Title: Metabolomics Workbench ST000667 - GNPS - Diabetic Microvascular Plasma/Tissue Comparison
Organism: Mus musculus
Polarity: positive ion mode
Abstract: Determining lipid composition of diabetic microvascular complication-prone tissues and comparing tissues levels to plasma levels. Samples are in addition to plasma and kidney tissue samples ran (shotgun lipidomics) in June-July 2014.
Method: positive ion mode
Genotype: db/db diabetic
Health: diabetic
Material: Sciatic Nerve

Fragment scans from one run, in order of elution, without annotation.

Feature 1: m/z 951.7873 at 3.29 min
309.210, 5; 323.230, 2; 327.225, 2; 341.240, 3; 383.243, 4; 607.498, 21; 625.503, 4; 667.516, 100; 685.518, 2; 891.749, 7; 891.785, 8; 951.790, 24

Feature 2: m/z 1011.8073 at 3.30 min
309.222, 3; 383.234, 1; 401.255, 3; 635.488, 2; 635.510, 2; 653.502, 3; 667.520, 100; 685.518, 3; 727.268, 2; 727.507, 3; 727.540, 10; 727.569, 4; 951.717, 19; 951.770, 14; 951.826, 3; 1011.805, 72

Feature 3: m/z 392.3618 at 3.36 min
59.063, 100; 71.090, 2; 81.071, 2; 98.973, 3; 113.061, 2; 123.118, 12; 149.024, 16; 150.028, 10; 167.031, 2; 190.174, 3; 196.042, 2; 197.049, 2; 234.202, 9; 250.199, 3; 271.938, 17; 288.989, 3; 289.949, 5; 299.736, 2; 332.007, 4; 351.299, 6; 355.289, 3; 355.793, 13; 356.296, 5; 357.302, 5; 375.193, 4; 375.262, 7; 375.330, 8; 375.356, 2

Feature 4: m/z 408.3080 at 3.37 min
81.020, 13; 94.028, 5; 108.042, 3; 149.024, 28; 150.090, 11; 164.103, 9; 178.119, 21; 192.135, 8; 195.124, 4; 206.155, 3; 220.172, 16; 221.175, 100; 222.182, 5; 236.163, 6; 248.166, 6; 249.165, 7; 250.179, 83; 266.173, 37; 294.153, 4; 294.174, 3; 295.175, 4; 312.999, 4; 350.315, 6; 362.300, 41; 391.271, 6; 391.290, 3; 391.343, 5; 408.307, 78

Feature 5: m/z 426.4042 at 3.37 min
59.063, 62; 85.029, 5; 100.111, 3; 101.057, 2; 149.017, 10; 325.220, 9; 366.378, 23; 367.279, 3; 391.353, 28; 391.378, 13; 409.277, 14; 409.312, 3; 409.364, 23; 409.431, 7; 426.405, 100

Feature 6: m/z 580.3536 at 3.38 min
104.109, 2; 105.110, 1; 116.969, 11; 159.116, 2; 184.075, 11; 185.075, 6; 195.036, 100; 520.145, 3; 562.415, 9; 580.349, 34

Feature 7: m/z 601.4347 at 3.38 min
59.062, 40; 189.050, 10; 195.039, 10; 332.963, 13; 413.315, 46; 415.258, 100; 481.204, 95; 481.232, 16; 481.259, 24; 497.163, 24; 499.230, 75; 525.365, 41; 541.252, 33; 541.338, 33; 542.313, 78; 542.332, 53; 542.360, 33; 543.357, 81; 543.389, 33

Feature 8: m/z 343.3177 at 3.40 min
57.074, 10; 59.063, 37; 62.983, 8; 69.071, 8; 97.103, 11; 121.101, 10; 125.096, 10; 139.110, 22; 153.128, 8; 163.079, 22; 177.164, 11; 181.162, 9; 198.983, 9; 199.206, 11; 223.003, 9; 238.998, 100; 240.229, 12; 247.240, 29; 261.111, 26; 265.255, 36; 266.241, 10; 282.978, 21; 283.259, 60; 284.295, 61; 302.070, 25; 325.313, 53; 326.337, 11; 343.316, 18

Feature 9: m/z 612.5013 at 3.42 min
59.062, 1; 73.066, 1; 89.058, 4; 133.085, 3; 177.112, 3; 279.096, 2; 281.046, 2; 281.065, 2; 283.176, 2; 299.051, 1; 299.074, 2; 313.304, 2; 327.964, 2; 357.338, 1; 371.228, 3; 400.999, 1; 413.252, 3; 487.066, 3; 490.272, 2; 505.071, 1; 552.203, 7; 568.228, 2; 577.336, 2; 577.366, 3; 579.133, 2; 595.477, 22; 595.502, 2; 612.499, 100

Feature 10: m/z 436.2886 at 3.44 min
216.143, 2; 218.143, 5; 232.147, 11; 233.160, 5; 289.995, 4; 364.190, 4; 380.231, 14; 394.246, 7; 419.270, 5; 421.271, 22; 436.293, 100

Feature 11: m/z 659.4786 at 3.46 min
89.061, 3; 133.086, 3; 177.108, 4; 199.125, 1; 221.141, 2; 265.166, 2; 297.325, 3; 341.328, 2; 355.791, 1; 385.226, 2; 385.356, 2; 385.384, 2; 465.378, 1; 524.813, 1; 561.463, 1; 597.238, 4; 597.930, 1; 642.460, 1; 642.497, 2; 650.968, 15; 657.347, 1; 659.480, 100

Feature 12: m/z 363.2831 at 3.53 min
59.062, 4; 149.026, 15; 153.071, 6; 195.034, 5; 242.980, 10; 251.043, 2; 303.031, 2; 328.273, 7; 363.286, 100

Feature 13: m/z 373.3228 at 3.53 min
83.052, 5; 102.063, 11; 111.045, 24; 112.045, 35; 129.057, 24; 131.064, 32; 195.039, 31; 271.939, 100; 289.958, 57; 330.858, 30; 356.110, 84; 373.324, 76

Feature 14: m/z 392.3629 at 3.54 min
57.074, 3; 59.063, 100; 81.074, 2; 95.083, 4; 113.066, 2; 121.029, 2; 123.118, 14; 124.122, 4; 130.056, 2; 149.024, 51; 150.025, 21; 167.034, 8; 168.039, 5; 227.957, 3; 271.941, 15; 279.152, 9; 289.945, 3; 332.000, 2; 355.796, 1; 356.288, 3; 375.303, 1; 375.329, 3

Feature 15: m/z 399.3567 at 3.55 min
55.055, 2; 57.074, 2; 59.064, 53; 101.100, 3; 123.116, 1; 123.127, 4; 171.118, 3; 172.945, 3; 174.939, 7; 199.076, 43; 214.954, 7; 234.902, 6; 256.964, 25; 257.003, 6; 274.976, 11; 299.162, 51; 299.185, 4; 338.970, 73; 338.998, 2; 356.986, 12; 362.806, 5; 381.327, 5; 399.352, 100

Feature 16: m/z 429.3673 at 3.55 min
59.062, 91; 116.968, 8; 123.112, 4; 195.037, 19; 268.290, 2; 308.186, 9; 311.004, 9; 370.969, 2; 371.060, 40; 429.365, 100

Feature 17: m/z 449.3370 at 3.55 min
59.062, 100; 126.023, 8; 175.118, 18; 195.027, 33; 230.151, 10; 231.161, 20; 281.194, 11; 282.979, 11; 449.341, 39

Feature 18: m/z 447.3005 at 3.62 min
59.065, 3; 116.967, 5; 195.036, 24; 202.120, 3; 215.135, 3; 216.136, 4; 230.154, 15; 231.154, 4; 245.165, 5; 253.089, 17; 280.895, 2; 280.913, 2; 280.957, 2; 282.967, 2; 298.973, 2; 331.182, 2; 342.967, 3; 343.018, 2; 347.171, 2; 349.199, 2; 371.059, 5; 375.213, 2; 389.222, 11; 391.244, 7; 430.273, 6; 432.264, 3; 432.286, 4; 447.300, 100

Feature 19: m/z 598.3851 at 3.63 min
157.122, 1; 175.108, 11; 175.127, 2; 213.096, 10; 225.096, 4; 268.289, 2; 269.152, 53; 281.151, 4; 281.169, 3; 319.126, 2; 319.138, 9; 325.215, 59; 337.209, 3; 375.191, 24; 431.259, 38; 456.924, 2; 469.254, 2; 473.957, 1; 487.306, 7; 518.374, 3; 525.284, 6; 536.196, 1; 538.322, 1; 581.344, 4; 598.385, 100

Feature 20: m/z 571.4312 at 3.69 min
59.066, 4; 71.085, 1; 89.059, 11; 133.084, 7; 177.106, 2; 177.115, 5; 195.042, 7; 221.139, 6; 372.239, 1; 443.310, 5; 491.276, 4; 511.023, 3; 513.257, 4; 527.227, 4; 562.912, 31; 571.429, 100

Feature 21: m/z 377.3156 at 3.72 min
81.072, 1; 98.977, 5; 116.970, 1; 123.117, 6; 149.023, 5; 187.922, 2; 195.037, 2; 196.918, 3; 214.955, 3; 229.931, 1; 256.965, 100; 267.262, 1; 268.272, 4; 274.975, 27; 275.967, 1; 314.989, 1; 316.988, 5; 317.017, 4; 334.993, 1; 340.771, 1; 342.199, 1; 342.309, 22; 360.319, 8; 377.315, 43

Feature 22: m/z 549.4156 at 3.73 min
89.061, 5; 117.093, 1; 128.954, 3; 133.085, 7; 177.111, 5; 195.038, 12; 217.020, 2; 221.140, 1; 232.988, 2; 317.104, 2; 340.964, 1; 352.956, 1; 355.290, 1; 355.316, 1; 356.080, 1; 400.967, 3; 406.248, 3; 414.765, 1; 454.359, 2; 476.405, 1; 486.958, 3; 489.206, 2; 489.255, 10; 514.399, 2; 532.394, 3; 540.897, 40; 547.329, 2; 549.414, 100

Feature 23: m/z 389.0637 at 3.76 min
116.968, 32; 129.057, 1; 134.980, 4; 152.986, 2; 195.036, 100; 263.018, 1; 328.999, 2; 345.020, 2; 371.054, 24; 389.063, 8

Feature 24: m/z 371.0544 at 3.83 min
59.064, 11; 116.965, 24; 116.974, 20; 134.974, 6; 195.036, 100; 232.983, 11; 264.900, 4; 293.002, 8; 329.021, 18; 371.054, 80

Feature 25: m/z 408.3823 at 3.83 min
71.089, 6; 81.070, 2; 83.091, 2; 95.086, 5; 135.124, 6; 149.024, 100; 167.030, 2; 167.037, 11; 195.032, 4; 195.123, 7; 265.221, 6; 279.157, 14; 285.165, 3; 373.321, 5; 373.348, 12; 390.376, 4; 391.286, 52; 391.308, 5; 391.361, 51; 408.381, 67

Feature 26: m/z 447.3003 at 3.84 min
59.063, 7; 116.966, 7; 152.991, 4; 188.108, 7; 195.036, 62; 202.111, 3; 214.118, 1; 216.135, 5; 216.148, 2; 230.155, 5; 231.150, 6; 245.162, 2; 253.089, 33; 280.969, 2; 280.998, 2; 371.047, 14; 375.221, 1; 387.037, 3; 389.072, 4; 389.215, 15; 402.913, 1; 430.280, 6; 447.301, 100

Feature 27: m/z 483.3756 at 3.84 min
89.062, 9; 133.088, 4; 214.991, 5; 270.278, 14; 274.921, 6; 275.009, 14; 283.177, 2; 284.176, 10; 318.956, 6; 318.976, 2; 422.968, 10; 423.301, 7; 423.328, 10; 466.388, 13; 474.861, 20; 475.363, 3; 483.381, 100

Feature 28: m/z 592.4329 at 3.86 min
59.065, 1; 60.083, 1; 86.096, 1; 104.109, 4; 124.999, 1; 184.071, 17; 195.040, 1; 256.956, 3; 398.245, 1; 471.249, 7; 471.260, 7; 489.250, 4; 489.279, 2; 515.358, 1; 532.302, 21; 534.352, 6; 550.312, 2; 574.422, 11; 590.544, 3; 592.435, 100

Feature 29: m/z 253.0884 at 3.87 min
59.063, 42; 88.938, 3; 114.954, 3; 116.968, 73; 134.978, 7; 152.989, 3; 195.036, 100; 236.176, 1; 253.088, 11

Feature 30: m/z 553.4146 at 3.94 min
59.059, 2; 59.064, 15; 135.065, 3; 169.026, 7; 217.020, 48; 218.020, 16; 326.930, 5; 359.310, 10; 373.276, 10; 411.055, 22; 472.980, 30; 492.975, 24; 518.369, 25; 535.292, 6; 553.410, 100

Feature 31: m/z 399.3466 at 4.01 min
55.055, 2; 57.076, 8; 59.062, 23; 98.985, 6; 101.062, 1; 101.094, 9; 111.047, 6; 119.080, 2; 123.117, 13; 125.004, 4; 180.975, 9; 198.997, 5; 199.072, 32; 214.959, 8; 234.918, 3; 251.009, 4; 256.963, 36; 274.968, 1; 275.011, 3; 279.021, 3; 294.946, 1; 299.159, 84; 318.975, 3; 338.963, 64; 339.048, 5; 356.980, 21; 381.339, 6; 399.348, 100

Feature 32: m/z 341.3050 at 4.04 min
55.061, 5; 59.068, 3; 59.073, 1; 69.069, 4; 77.041, 3; 83.088, 4; 85.100, 2; 97.102, 12; 98.976, 7; 107.087, 7; 121.105, 5; 133.106, 6; 135.122, 4; 149.131, 15; 152.062, 20; 158.992, 9; 161.126, 5; 179.181, 10; 205.201, 3; 253.252, 96; 263.237, 23; 280.953, 9; 281.248, 100; 299.257, 9; 306.244, 12; 324.319, 72; 341.305, 54

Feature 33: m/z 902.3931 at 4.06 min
571.165, 1; 649.211, 4; 689.242, 5; 729.272, 2; 767.288, 14; 807.320, 11; 882.521, 2; 885.364, 100; 887.313, 2; 902.392, 10

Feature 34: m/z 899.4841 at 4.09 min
455.101, 10; 571.165, 11; 611.185, 6; 649.209, 9; 650.214, 49; 690.249, 24; 767.297, 9; 768.290, 44; 768.325, 5; 807.314, 10; 807.334, 6; 808.316, 56; 808.357, 19; 883.614, 10; 886.360, 66; 886.377, 12; 886.397, 5; 886.428, 15; 887.384, 7; 888.391, 3; 891.357, 40; 891.371, 5; 891.401, 100

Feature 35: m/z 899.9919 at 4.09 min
600.508, 7; 600.531, 5; 602.524, 9; 891.344, 52; 891.383, 100; 892.383, 65

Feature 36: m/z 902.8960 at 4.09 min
571.164, 2; 649.211, 5; 689.241, 6; 729.275, 2; 767.288, 15; 768.291, 3; 807.320, 12; 808.324, 2; 882.516, 2; 885.364, 100; 886.367, 46; 902.897, 3

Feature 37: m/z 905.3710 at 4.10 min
691.250, 1; 767.290, 2; 768.292, 1; 769.291, 3; 770.297, 5; 807.318, 1; 809.326, 1; 810.327, 4; 885.366, 19; 886.370, 14; 887.369, 9; 888.375, 100; 889.379, 1; 902.390, 1

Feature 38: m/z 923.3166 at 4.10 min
59.063, 1; 649.203, 1; 689.238, 1; 691.241, 1; 767.285, 4; 768.309, 1; 770.293, 1; 807.306, 1; 807.326, 3; 810.326, 1; 885.369, 65; 885.444, 1; 886.377, 20; 888.363, 3; 888.390, 2; 902.389, 9; 903.380, 1; 903.403, 2; 907.346, 4; 908.346, 2; 923.318, 100

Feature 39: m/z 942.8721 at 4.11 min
59.063, 4; 552.413, 13; 767.287, 4; 807.320, 5; 885.365, 51; 904.342, 100; 904.840, 2; 923.312, 2; 934.342, 3; 940.389, 1; 942.867, 49

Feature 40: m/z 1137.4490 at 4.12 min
59.063, 3; 195.036, 9; 253.090, 29; 943.419, 100; 1079.396, 6; 1137.449, 26

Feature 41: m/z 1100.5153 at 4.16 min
391.286, 4; 413.260, 1; 767.289, 4; 768.283, 2; 807.324, 2; 808.321, 1; 885.362, 92; 886.369, 59; 887.362, 4; 887.405, 1; 888.374, 5; 889.373, 2; 896.854, 1; 902.392, 10; 903.390, 6; 904.409, 2; 904.871, 7; 905.370, 16; 905.875, 1; 907.347, 100; 908.065, 1; 908.349, 60; 909.352, 1; 1070.315, 1; 1100.508, 22

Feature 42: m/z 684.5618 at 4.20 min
89.060, 2; 104.108, 1; 133.086, 2; 177.112, 2; 221.139, 1; 265.160, 1; 341.028, 1; 341.341, 2; 371.234, 1; 385.369, 2; 415.255, 2; 429.094, 1; 489.437, 2; 490.442, 8; 521.292, 3; 535.451, 1; 543.342, 5; 602.415, 16; 623.492, 1; 624.391, 1; 667.533, 18; 682.343, 1; 684.558, 100

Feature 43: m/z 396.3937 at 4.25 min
55.060, 3; 57.073, 4; 59.063, 39; 71.088, 5; 101.063, 21; 113.135, 2; 119.073, 15; 121.038, 9; 149.023, 100; 249.078, 22; 261.152, 13; 261.173, 5; 336.318, 9; 379.204, 22; 379.221, 12; 379.317, 33; 379.363, 6

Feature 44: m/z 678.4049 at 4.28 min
104.106, 2; 379.283, 4; 516.438, 3; 562.357, 7; 617.185, 4; 618.179, 34; 618.383, 12; 678.396, 100

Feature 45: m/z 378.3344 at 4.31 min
179.110, 2; 181.075, 2; 184.146, 1; 196.136, 1; 256.962, 18; 257.948, 3; 257.968, 14; 274.978, 6; 275.979, 5; 279.096, 6; 282.992, 1; 294.220, 3; 317.963, 3; 318.003, 1; 318.014, 2; 318.032, 2; 325.234, 1; 343.229, 5; 378.335, 100

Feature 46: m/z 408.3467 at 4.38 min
71.087, 9; 107.044, 2; 107.052, 12; 149.023, 100; 149.058, 19; 167.037, 12; 167.071, 16; 195.038, 16; 195.126, 7; 223.130, 7; 279.164, 6; 320.300, 17; 335.259, 28; 390.091, 9; 391.280, 23; 391.301, 10; 391.330, 23; 408.351, 11

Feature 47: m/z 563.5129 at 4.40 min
58.067, 1; 59.063, 1; 123.115, 3; 195.037, 14; 369.213, 1; 369.246, 2; 369.424, 2; 371.063, 2; 377.284, 2; 384.372, 2; 401.271, 2; 417.268, 5; 423.312, 2; 424.368, 1; 424.381, 2; 443.292, 2; 443.311, 3; 459.268, 4; 459.313, 20; 472.400, 1; 477.326, 7; 490.416, 3; 490.434, 4; 503.238, 6; 503.444, 4; 505.239, 1; 505.474, 21; 563.511, 100

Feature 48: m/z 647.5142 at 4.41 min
60.081, 2; 124.996, 2; 184.073, 52; 195.041, 10; 217.013, 5; 217.028, 2; 259.056, 2; 259.067, 13; 286.001, 3; 309.014, 7; 411.053, 3; 453.093, 7; 554.245, 4; 585.234, 1; 587.272, 5; 587.316, 3; 587.369, 4; 587.393, 4; 647.507, 100

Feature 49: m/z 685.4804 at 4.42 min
123.120, 2; 418.368, 8; 430.080, 4; 491.454, 100; 585.235, 2; 617.199, 3; 623.216, 3; 685.471, 12; 685.490, 6

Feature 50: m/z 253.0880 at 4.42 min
59.064, 32; 88.937, 2; 114.953, 4; 116.968, 61; 134.979, 5; 152.991, 3; 195.037, 100; 253.092, 9

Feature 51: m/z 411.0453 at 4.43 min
217.018, 100; 217.910, 2; 250.992, 3; 322.309, 7; 411.048, 21
